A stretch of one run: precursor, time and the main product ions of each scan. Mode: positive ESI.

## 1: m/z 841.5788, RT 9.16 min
        mass/charge  Relative intensity
---------------------------------------
             87.043                  90
             99.079                  32
            203.127                  33
            337.103                  47
            820.549                  29
            821.070                  29
            838.092                  24
            838.595                  23
            839.919                  26
            841.579                 100

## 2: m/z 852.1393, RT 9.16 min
        mass/charge  Relative intensity
---------------------------------------
            101.095                  22
            115.076                  24
            117.090                 100
            175.132                  82
            204.151                  39
            233.172                  51
            262.191                  27
            808.000                  84
            809.001                  23
            850.046                  46

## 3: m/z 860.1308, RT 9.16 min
        mass/charge  Relative intensity
---------------------------------------
            117.091                  98
            175.131                 100
            186.123                  61
            215.142                  29
            244.164                  41
            273.186                  38
            291.219                  31
            857.571                  34
            858.072                  59
            858.576                  53

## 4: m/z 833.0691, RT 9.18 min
        mass/charge  Relative intensity
---------------------------------------
             87.043                 100
             88.045                  10
            117.090                  19
            175.130                  20
            200.124                  13
            203.130                  21
            229.143                  27
            233.170                  10
            261.169                  11
            287.181                  11

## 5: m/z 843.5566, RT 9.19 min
        mass/charge  Relative intensity
---------------------------------------
             87.044                  15
            337.103                  10
            820.552                   9
            821.055                   7
            840.903                   3
            841.079                  27
            841.232                   4
            841.582                  46
            841.917                   7
            843.557                 100

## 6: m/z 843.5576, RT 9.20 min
        mass/charge  Relative intensity
---------------------------------------
             87.044                  14
            203.128                   3
            365.134                   3
            820.544                   4
            821.057                   6
            841.080                  39
            841.231                   2
            841.582                  34
            841.913                   7
            843.559                 100

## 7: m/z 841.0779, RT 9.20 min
        mass/charge  Relative intensity
---------------------------------------
             81.031                  12
             87.045                  73
            117.093                  15
            337.108                  22
            791.546                   9
            820.545                  28
            821.053                  39
            821.553                  12
            838.600                  19
            841.085                 100

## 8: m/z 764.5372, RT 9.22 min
        mass/charge  Relative intensity
---------------------------------------
             87.044                  14
             99.080                  10
            101.069                  11
            233.172                   8
            337.104                   9
            351.247                   9
            762.194                  11
            762.518                  18
            762.884                  22
            764.527                 100

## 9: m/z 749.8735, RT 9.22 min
        mass/charge  Relative intensity
---------------------------------------
             81.031                  47
             87.042                  21
             99.079                  39
            117.090                 100
            175.134                  93
            215.149                  27
            233.174                  37
            291.215                  26
            679.456                  20
            747.485                  27

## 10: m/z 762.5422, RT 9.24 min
        mass/charge  Relative intensity
---------------------------------------
             87.044                  73
             99.081                  55
            115.074                  41
            117.090                 100
            157.123                  63
            233.171                  71
            371.242                  47
            679.465                  46
            757.198                  47
            760.549                  53

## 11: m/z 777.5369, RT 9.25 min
        mass/charge  Relative intensity
---------------------------------------
             87.043                   7
            117.092                   8
            157.120                  12
            175.132                  10
            186.136                   6
            206.141                   8
            285.011                   6
            775.071                  32
            775.559                  11
            777.539                 100

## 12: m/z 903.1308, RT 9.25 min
        mass/charge  Relative intensity
---------------------------------------
            175.135                   8
            219.017                   7
            233.175                  12
            587.536                   9
            899.631                  14
            900.148                  17
            900.658                   7
            901.153                  16
            901.612                  17
            903.125                 100

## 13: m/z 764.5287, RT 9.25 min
        mass/charge  Relative intensity
---------------------------------------
             99.081                  22
            117.091                  17
            157.122                  25
            175.133                   9
            233.174                  15
            737.498                   9
            762.529                  50
            762.871                  26
            763.012                  47
            764.532                 100

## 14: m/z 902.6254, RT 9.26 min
        mass/charge  Relative intensity
---------------------------------------
             87.044                   6
            157.120                   5
            233.178                   5
            899.278                   6
            899.622                  10
            899.949                   5
            900.132                  15
            900.291                   9
            900.649                  23
            902.623                 100

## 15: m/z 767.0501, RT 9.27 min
        mass/charge  Relative intensity
---------------------------------------
            157.119                  24
            233.173                  19
            763.018                  23
            763.206                  13
            763.510                  29
            763.839                  17
            764.189                  77
            764.526                 100
            764.867                  80
            765.195                  24

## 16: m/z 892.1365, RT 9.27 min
        mass/charge  Relative intensity
---------------------------------------
             81.031                  19
            117.090                 100
            131.040                  12
            175.131                  49
            186.124                  45
            215.165                  14
            233.173                  29
            244.165                  18
            273.187                  23
            291.212                  22

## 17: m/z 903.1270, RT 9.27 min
        mass/charge  Relative intensity
---------------------------------------
            117.089                   7
            233.173                   7
            291.226                   4
            337.107                   5
            899.624                   6
            900.140                  22
            900.654                  11
            901.147                  19
            901.616                  24
            903.125                 100

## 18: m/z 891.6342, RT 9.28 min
        mass/charge  Relative intensity
---------------------------------------
             81.030                  30
            101.095                  22
            117.091                 100
            118.094                  20
            175.131                  68
            186.123                  39
            233.176                  57
            234.173                  20
            244.167                  22
            291.220                  25

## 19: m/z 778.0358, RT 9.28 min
        mass/charge  Relative intensity
---------------------------------------
             81.030                  15
             87.042                   9
            117.090                  12
            219.172                   8
            233.173                   7
            693.977                  15
            694.007                  15
            775.554                  20
            776.062                  13
            778.034                 100

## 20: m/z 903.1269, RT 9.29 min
        mass/charge  Relative intensity
---------------------------------------
            117.091                   4
            215.148                   3
            233.175                   4
            737.505                   3
            900.146                  31
            900.649                  22
            901.143                  10
            901.551                   3
            901.620                  14
            903.130                 100

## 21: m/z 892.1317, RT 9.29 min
        mass/charge  Relative intensity
---------------------------------------
             81.030                  11
            101.097                  11
            117.090                 100
            175.133                  61
            186.124                  22
            215.151                  17
            233.176                  27
            273.185                  21
            273.694                  12
            389.264                  11

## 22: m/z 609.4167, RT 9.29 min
        mass/charge  Relative intensity
---------------------------------------
            117.092                   7
            175.131                  11
            195.803                   5
            215.146                   5
            233.177                   6
            267.176                   6
            371.244                   5
            602.416                   4
            602.770                   5
            609.413                 100

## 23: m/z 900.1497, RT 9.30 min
        mass/charge  Relative intensity
---------------------------------------
            101.096                  18
            117.090                  32
            118.093                  18
            157.123                  16
            233.172                  17
            365.139                  16
            447.314                  18
            587.553                  27
            737.526                  15
            900.148                 100

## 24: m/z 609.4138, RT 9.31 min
        mass/charge  Relative intensity
---------------------------------------
             81.031                   7
            166.135                   9
            186.122                   9
            228.823                   5
            229.159                   5
            233.174                   8
            302.705                  12
            400.266                   7
            483.942                   5
            609.412                 100

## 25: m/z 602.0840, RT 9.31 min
        mass/charge  Relative intensity
---------------------------------------
             81.031                  34
             87.044                  32
             99.079                  31
            117.087                 100
            175.130                  37
            186.124                  43
            233.174                  39
            247.834                  60
            599.065                  64
            599.452                  42

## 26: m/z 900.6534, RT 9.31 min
        mass/charge  Relative intensity
---------------------------------------
            115.075                  36
            117.092                  65
            173.126                  28
            233.173                  34
            291.212                  28
            587.548                  40
            815.039                  55
            816.564                  27
            899.132                  47
            900.666                 100

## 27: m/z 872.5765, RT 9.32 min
        mass/charge  Relative intensity
---------------------------------------
             87.045                  14
            117.091                   5
            207.118                   7
            233.172                   5
            849.565                  10
            850.071                   9
            850.590                   6
            870.104                  18
            870.596                  20
            872.578                 100

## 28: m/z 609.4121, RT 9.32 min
        mass/charge  Relative intensity
---------------------------------------
             81.032                   5
            117.091                  15
            118.092                   7
            159.129                   6
            307.112                   6
            365.141                   5
            496.321                   5
            533.194                   5
            603.405                   6
            609.413                 100

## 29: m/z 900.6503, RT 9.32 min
        mass/charge  Relative intensity
---------------------------------------
             81.029                  21
             99.080                  23
            175.136                  22
            337.112                  21
            390.256                  23
            814.524                  19
            841.568                  19
            841.929                  25
            899.143                  40
            900.657                 100

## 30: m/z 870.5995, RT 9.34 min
        mass/charge  Relative intensity
---------------------------------------
             87.043                 100
            101.094                  17
            117.090                  16
            207.125                  21
            554.878                  18
            849.567                  38
            850.070                  58
            850.585                  26
            867.618                  26
            870.600                  97

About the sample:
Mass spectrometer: maXis
Run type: blank
Study: Danone fermentation study
